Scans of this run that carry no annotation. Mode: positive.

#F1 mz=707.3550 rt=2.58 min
71.062: 16 | 327.224: 1 | 429.233: 1 | 429.294: 2 | 587.297: 1 | 587.493: 3 | 637.300: 5 | 654.347: 2 | 656.757: 2 | 656.795: 3 | 671.402: 3 | 707.361: 100

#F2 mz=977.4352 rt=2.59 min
659.286: 100 | 660.294: 13 | 977.434: 93

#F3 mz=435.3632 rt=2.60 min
59.064: 6 | 88.112: 67 | 117.071: 31 | 119.081: 16 | 133.082: 17 | 183.042: 19 | 228.996: 22 | 239.144: 100 | 291.235: 37 | 293.241: 49 | 353.232: 54 | 417.318: 15 | 417.347: 44

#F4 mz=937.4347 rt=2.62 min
301.141: 37 | 659.285: 100 | 937.439: 100

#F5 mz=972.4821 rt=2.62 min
581.240: 15 | 637.304: 100 | 638.308: 19 | 654.330: 37 | 655.335: 6 | 972.479: 30

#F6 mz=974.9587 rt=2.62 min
581.240: 13 | 637.305: 100 | 638.308: 20 | 639.307: 6 | 654.333: 21 | 655.336: 5 | 659.285: 73 | 660.290: 11 | 966.445: 4 | 974.959: 74

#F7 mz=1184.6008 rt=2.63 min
397.202: 5 | 531.274: 100 | 548.299: 12 | 637.301: 9 | 654.334: 4 | 1184.599: 61

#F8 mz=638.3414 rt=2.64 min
337.024: 8 | 338.028: 4 | 393.086: 7 | 394.090: 6 | 470.118: 5 | 525.179: 10 | 526.184: 27 | 581.243: 17 | 582.246: 100

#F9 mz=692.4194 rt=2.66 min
119.084: 9 | 259.164: 3 | 413.269: 4 | 541.293: 3 | 545.237: 8 | 563.265: 12 | 601.311: 4 | 657.389: 5 | 659.278: 5 | 660.268: 4 | 675.319: 3 | 675.386: 96 | 692.421: 100

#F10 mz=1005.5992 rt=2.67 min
369.297: 100 | 735.276: 8 | 945.505: 40 | 1005.594: 53

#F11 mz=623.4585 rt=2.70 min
71.090: 1 | 89.061: 2 | 97.099: 1 | 102.131: 1 | 117.089: 1 | 133.089: 2 | 165.093: 1 | 166.096: 1 | 175.090: 1 | 177.108: 2 | 184.074: 2 | 185.082: 1 | 221.139: 2 | 225.255: 1 | 313.318: 2 | 319.766: 1 | 327.073: 1 | 341.780: 1 | 463.381: 1 | 563.180: 1 | 563.338: 1 | 563.410: 3 | 588.476: 1 | 614.943: 8 | 615.423: 1 | 615.449: 2 | 623.454: 100

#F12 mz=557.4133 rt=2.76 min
59.063: 1 | 89.061: 3 | 133.086: 5 | 177.111: 4 | 219.172: 2 | 221.139: 2 | 265.169: 1 | 279.093: 2 | 301.136: 1 | 313.310: 1 | 357.330: 1 | 359.187: 1 | 371.221: 1 | 372.235: 1 | 428.262: 1 | 431.203: 1 | 436.772: 2 | 437.283: 1 | 497.214: 1 | 513.209: 4 | 521.458: 1 | 539.439: 2 | 540.261: 3 | 540.414: 2 | 547.335: 1 | 548.902: 21 | 549.401: 4 | 557.420: 100

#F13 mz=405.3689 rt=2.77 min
59.063: 100 | 194.921: 21

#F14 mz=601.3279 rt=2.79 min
71.062: 20 | 89.059: 1 | 177.113: 2 | 301.147: 1 | 393.073: 1 | 415.251: 2 | 416.257: 1 | 541.337: 2 | 541.353: 5 | 563.331: 1 | 566.461: 1 | 583.457: 4 | 583.470: 2 | 592.928: 3 | 592.940: 2 | 601.336: 100

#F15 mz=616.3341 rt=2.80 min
86.073: 32 | 176.154: 5 | 183.149: 4 | 213.108: 9 | 246.229: 8 | 263.224: 9 | 264.246: 7 | 281.245: 42 | 282.238: 6 | 282.251: 23 | 282.261: 9 | 283.238: 4 | 283.254: 12 | 283.277: 5 | 299.248: 7 | 299.270: 4 | 300.264: 21 | 301.255: 7 | 317.272: 30 | 318.275: 38 | 319.275: 11 | 319.288: 4 | 337.235: 12 | 453.350: 15 | 498.140: 12 | 498.162: 11 | 557.166: 100 | 563.459: 4 | 563.502: 4 | 581.447: 8 | 581.485: 16 | 581.507: 10 | 581.521: 25 | 599.513: 28 | 599.532: 16 | 616.341: 83

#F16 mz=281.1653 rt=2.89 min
122.030: 3 | 123.035: 3 | 149.024: 50 | 150.027: 89 | 151.028: 100 | 205.087: 4 | 206.091: 7 | 207.091: 18 | 281.164: 23

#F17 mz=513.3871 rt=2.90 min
59.062: 3 | 87.044: 2 | 89.059: 6 | 117.092: 1 | 133.083: 9 | 133.092: 2 | 175.103: 2 | 177.105: 5 | 177.116: 2 | 221.142: 2 | 240.239: 1 | 309.193: 5 | 328.208: 2 | 353.228: 7 | 384.207: 3 | 452.978: 3 | 457.149: 7 | 496.361: 6 | 504.872: 43 | 505.371: 6 | 513.388: 100

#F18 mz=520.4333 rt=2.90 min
133.082: 5 | 159.122: 6 | 184.068: 14 | 205.168: 10 | 223.170: 20 | 240.162: 9 | 243.217: 4 | 265.163: 8 | 319.269: 4 | 377.271: 5 | 383.315: 9 | 449.385: 5 | 485.390: 50 | 503.226: 5 | 503.312: 21 | 503.404: 100 | 520.433: 85

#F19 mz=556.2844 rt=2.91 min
159.079: 14 | 175.013: 5 | 231.079: 4 | 483.189: 9 | 539.255: 100

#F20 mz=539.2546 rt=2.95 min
107.047: 2 | 117.067: 1 | 119.084: 2 | 131.084: 2 | 141.076: 2 | 144.056: 1 | 159.080: 19 | 175.015: 4 | 184.069: 2 | 223.169: 1 | 231.073: 2 | 231.083: 1 | 253.124: 3 | 261.106: 1 | 261.118: 1 | 297.232: 2 | 373.105: 2 | 387.239: 1 | 388.247: 1 | 388.276: 1 | 396.022: 1 | 467.381: 1 | 479.196: 2 | 479.275: 1 | 479.338: 1 | 481.254: 1 | 483.182: 3 | 483.201: 4 | 504.424: 2 | 522.313: 1 | 522.336: 2 | 522.424: 7 | 539.256: 100

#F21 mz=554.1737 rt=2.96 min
207.031: 11 | 223.064: 24 | 266.999: 14 | 281.050: 18 | 297.082: 4 | 341.014: 3 | 355.070: 65 | 371.103: 100 | 419.174: 4 | 420.185: 13 | 519.141: 4 | 537.151: 14 | 537.429: 4 | 537.452: 3 | 554.174: 29

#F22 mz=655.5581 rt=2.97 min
59.062: 5 | 444.348: 6 | 526.185: 7 | 581.246: 3 | 582.245: 35 | 620.297: 6 | 638.310: 100 | 655.563: 69

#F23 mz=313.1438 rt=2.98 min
91.055: 76 | 149.022: 100 | 205.084: 27 | 212.158: 7 | 239.064: 3 | 281.257: 4 | 313.144: 49

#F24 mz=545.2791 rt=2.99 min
165.032: 4 | 183.042: 13 | 229.003: 28 | 379.108: 11 | 435.170: 100 | 545.280: 45

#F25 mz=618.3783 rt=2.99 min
88.078: 2 | 88.113: 33 | 435.168: 2 | 531.267: 5 | 531.295: 3 | 559.164: 1 | 618.378: 100

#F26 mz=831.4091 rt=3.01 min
301.141: 12 | 553.254: 100 | 831.413: 31

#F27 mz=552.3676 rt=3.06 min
119.086: 42 | 184.073: 25 | 198.086: 5 | 265.174: 3 | 397.229: 11 | 401.251: 8 | 401.279: 5 | 401.299: 2 | 455.118: 5 | 476.221: 2 | 488.454: 4 | 492.275: 3 | 494.229: 37 | 534.459: 13 | 534.494: 4 | 535.321: 32 | 535.348: 74 | 550.677: 5 | 552.375: 100

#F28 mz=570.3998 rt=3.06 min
376.148: 3 | 377.340: 100 | 401.337: 9 | 442.350: 6 | 499.336: 4 | 499.435: 7 | 517.355: 17 | 517.457: 7 | 535.416: 8 | 553.338: 5 | 553.361: 10 | 553.379: 3 | 553.476: 12 | 570.393: 28

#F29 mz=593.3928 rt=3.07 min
59.062: 4 | 59.070: 2 | 95.081: 2 | 161.139: 1 | 251.048: 3 | 293.241: 1 | 307.116: 5 | 363.175: 9 | 419.227: 3 | 475.309: 6 | 533.212: 2 | 540.455: 6 | 543.391: 3 | 557.466: 1 | 558.433: 2 | 558.470: 8 | 558.495: 3 | 575.439: 3 | 575.451: 2 | 575.475: 1 | 576.473: 20 | 593.393: 100

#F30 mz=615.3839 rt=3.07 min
163.145: 1 | 199.021: 3 | 245.228: 5 | 263.234: 7 | 264.230: 3 | 264.246: 4 | 281.246: 14 | 282.249: 7 | 299.255: 2 | 299.270: 4 | 300.250: 3 | 300.273: 1 | 317.266: 15 | 318.272: 15 | 336.125: 2 | 337.118: 1 | 337.255: 2 | 408.393: 4 | 439.347: 2 | 555.363: 2 | 562.494: 10 | 580.499: 26 | 597.524: 2 | 598.505: 17 | 615.379: 100

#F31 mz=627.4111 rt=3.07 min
59.062: 8 | 219.173: 100 | 349.287: 4 | 433.364: 6 | 433.394: 3 | 434.373: 44 | 434.402: 3 | 505.187: 5 | 521.195: 5 | 523.181: 3 | 567.110: 7 | 609.453: 7 | 610.374: 15 | 610.402: 23 | 610.423: 4

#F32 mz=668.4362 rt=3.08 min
59.062: 6 | 100.115: 1 | 119.085: 1 | 309.211: 7 | 309.236: 1 | 310.205: 1 | 322.193: 2 | 323.210: 1 | 324.233: 2 | 369.351: 1 | 373.282: 4 | 606.185: 1 | 608.266: 2 | 608.453: 1 | 608.499: 4 | 608.532: 2 | 619.395: 2 | 651.319: 8 | 651.378: 1 | 651.426: 1 | 666.300: 1 | 668.438: 100

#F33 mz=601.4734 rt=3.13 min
219.172: 1 | 220.176: 2 | 221.177: 2 | 222.189: 1 | 235.064: 1 | 242.981: 1 | 261.045: 2 | 279.050: 1 | 416.262: 1 | 449.151: 1 | 467.198: 1 | 481.216: 11 | 499.219: 1 | 528.335: 1 | 541.139: 1 | 541.221: 2 | 541.247: 1 | 541.279: 1 | 583.441: 1 | 583.465: 1 | 584.435: 1 | 601.479: 100

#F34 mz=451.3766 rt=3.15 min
59.062: 1 | 59.070: 1 | 172.108: 1 | 309.253: 2 | 315.236: 4 | 350.244: 1 | 367.280: 2 | 369.288: 3 | 369.303: 1 | 389.262: 10 | 391.260: 2 | 393.217: 1 | 415.301: 2 | 416.362: 1 | 433.357: 1 | 433.372: 3 | 451.377: 100

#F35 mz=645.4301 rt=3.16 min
301.140: 100 | 367.286: 14 | 367.306: 4 | 585.406: 5 | 610.448: 4

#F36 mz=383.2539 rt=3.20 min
301.141: 4 | 323.226: 100 | 341.237: 4 | 383.254: 92

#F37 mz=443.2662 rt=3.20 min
309.210: 40 | 323.226: 100 | 341.236: 5 | 383.247: 26

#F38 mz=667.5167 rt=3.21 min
309.210: 14 | 323.223: 18 | 327.221: 1 | 383.249: 3 | 607.496: 17 | 625.522: 1 | 667.519: 100

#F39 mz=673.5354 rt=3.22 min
329.242: 100 | 367.281: 15 | 389.267: 6 | 613.503: 8 | 673.531: 92

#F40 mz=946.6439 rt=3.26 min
367.279: 5 | 602.356: 100 | 946.655: 22

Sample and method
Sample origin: Homo sapiens
Study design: Plasma from patients in an intensive weight management clinic was profiled by untargeted metabolomics. Patients differed in glycemic status (normoglycemic, pre-diabetic, diabetic) and in the presence of neuropathy. The design supports comparing these groups.
Sample: clinical group: Normoglycemic; neuropathy: no neuropathy; method: reversed-phase LC-MS QTOF positive mode; material: plasma
Project: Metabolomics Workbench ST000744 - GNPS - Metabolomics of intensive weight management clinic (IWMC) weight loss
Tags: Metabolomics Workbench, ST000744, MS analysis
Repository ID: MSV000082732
